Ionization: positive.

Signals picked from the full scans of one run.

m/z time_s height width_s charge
699.598 1051 2.2e2 16 -
557.459 1051 2.2e2 5 -
638.650 1051 2.1e2 13 1
565.543 1051 2.0e2 14 -
513.423 1051 1.9e2 7 -
465.415 1051 1.8e2 54 -
566.556 1052 3.7e2 19 -
580.572 1052 3.5e2 19 -
570.482 1052 2.7e2 25 -
509.478 1052 2.2e2 50 -
469.409 1052 1.9e2 5 -
624.633 1052 2.3e2 10 -
494.465 1052 2.3e2 15 -
573.483 1052 2.2e2 11 -
468.423 1052 2.2e2 5 -
521.481 1052 2.0e2 13 -
464.419 1052 1.9e2 79 -
482.443 1053 2.7e2 8 -
478.437 1053 2.2e2 27 -
670.589 1053 2.3e2 12 -
601.518 1053 2.2e2 7 -
513.414 1053 1.8e2 8 -
536.514 1054 3.4e2 20 -
700.614 1054 2.4e2 8 1
552.540 1054 3.5e2 14 -
589.538 1054 1.9e2 33 -
662.650 1055 2.4e2 43 -
102.131 1055 2.0e2 78 -
144.984 1056 5.3e2 13 -
531.443 1056 2.6e2 11 -
551.522 1056 2.3e2 13 -
146.984 1056 3.4e2 5 -
776.231 1056 2.3e2 4 1
540.542 1057 2.2e2 5 -
357.265 1057 1.9e2 16 1
401.292 1057 2.4e2 48 1
616.571 1058 2.6e2 12 -
445.325 1058 2.4e2 8 -
699.511 1059 3.1e2 3 -
621.607 1059 1.9e2 10 -
634.624 1060 3.0e2 10 -
674.647 1060 2.0e2 15 -
542.451 1060 2.1e2 9 -
624.640 1061 2.1e2 8 1
626.571 1061 2.0e2 8 -
548.514 1061 3.4e2 86 -
529.440 1061 2.4e2 13 -
664.664 1061 2.3e2 15 -
505.448 1061 1.9e2 22 -
479.435 1061 1.9e2 21 -
670.590 1062 2.1e2 3 1
558.497 1062 2.1e2 30 -
582.589 1063 2.3e2 9 -
585.497 1063 2.0e2 9 -
646.621 1064 2.8e2 12 -
699.586 1064 2.3e2 3 -
410.358 1064 2.3e2 53 -
517.443 1064 2.2e2 32 -
537.513 1064 2.1e2 8 -
530.460 1064 2.0e2 29 -
676.662 1064 2.0e2 45 -
533.479 1064 2.0e2 31 -
445.334 1064 2.0e2 6 -
440.373 1064 2.7e2 5 -
586.507 1064 2.5e2 8 -
565.538 1064 2.2e2 8 -
571.483 1064 2.1e2 7 -
556.469 1064 2.1e2 15 -
612.540 1064 1.9e2 9 -
452.413 1064 1.9e2 41 -
630.589 1065 2.6e2 7 -
549.511 1065 2.6e2 9 -
600.535 1065 2.5e2 4 -
532.481 1065 2.4e2 10 -
551.526 1065 2.3e2 6 -
492.451 1065 2.2e2 22 -
601.516 1065 2.2e2 3 -
523.492 1065 2.1e2 18 -
593.579 1065 2.0e2 14 -
545.475 1065 2.0e2 36 -
503.426 1065 2.0e2 8 -
526.429 1065 1.9e2 6 -
589.542 1065 1.9e2 4 -
498.405 1065 1.8e2 67 -
590.562 1065 3.3e2 7 -
482.441 1065 2.8e2 9 -
454.395 1065 2.8e2 10 -
494.469 1065 2.4e2 5 -
660.635 1065 2.4e2 78 -
521.475 1065 2.4e2 8 -
610.623 1065 2.2e2 10 -
561.511 1065 2.2e2 5 -
489.404 1065 2.2e2 4 -
579.557 1065 2.0e2 4 -
640.584 1065 2.0e2 5 -
543.454 1065 1.9e2 13 -
587.514 1065 1.9e2 8 -
510.496 1066 2.7e2 20 -
535.495 1066 2.5e2 49 -
547.493 1066 2.2e2 18 -
540.547 1066 2.2e2 12 1
519.459 1066 2.1e2 13 -
465.412 1066 2.1e2 13 -
575.528 1066 2.0e2 27 -
554.559 1066 1.9e2 11 -
477.417 1066 1.9e2 57 -
485.390 1066 1.9e2 42 -
656.578 1066 2.4e2 29 -
563.525 1066 2.3e2 18 -
584.503 1066 1.9e2 15 -
544.480 1066 1.9e2 33 -
542.445 1066 1.9e2 4 -
624.627 1067 2.7e2 3 -
636.638 1067 2.6e2 3 1
577.538 1067 2.2e2 9 -
698.611 1067 2.2e2 11 -
493.446 1067 2.0e2 55 -
561.505 1067 1.9e2 8 -
491.431 1067 1.9e2 46 -
546.497 1067 2.7e2 29 -
507.460 1067 2.2e2 55 -
146.985 1068 4.7e2 17 -
486.823 1068 9.4e2 4 1
527.854 1068 5.8e2 4 1
103.960 1068 3.6e2 5 -
445.799 1068 2.5e2 2 -
190.985 1069 6.8e2 2 -
102.511 1069 6.4e2 2 -
103.510 1069 4.0e2 2 -
104.511 1069 3.0e2 2 -
107.966 1069 2.6e2 3 -
287.863 1069 3.9e2 2 -
285.863 1069 2.9e2 6 -
152.960 1069 2.9e2 2 -
312.894 1069 2.6e2 2 -
139.929 1070 5.3e2 3 -
141.927 1070 4.9e2 3 -
180.958 1070 4.4e2 3 -
144.987 1070 3.7e2 2 -
143.926 1070 3.3e2 3 -
184.956 1070 3.1e2 2 -
223.996 1070 2.8e2 5 -
172.960 1070 8.2e2 3 -
131.934 1070 4.6e2 3 -
284.840 1070 1.9e2 3 -
110.021 1073 5.0e2 14 -
295.886 1074 2.2e2 3 -
111.980 1074 2.1e2 14 -
158.964 1074 7.4e2 18 -
154.994 1074 5.2e2 16 -
182.987 1075 6.8e2 13 -
128.957 1075 2.6e2 19 -
295.889 1075 2.4e2 6 -
299.899 1075 2.0e2 11 -
258.890 1075 3.9e2 17 -
141.958 1076 9.9e2 33 -
113.963 1076 8.5e2 30 -
130.971 1076 3.7e2 20 -
287.893 1080 5.2e2 11 1
246.869 1082 3.2e2 15 -
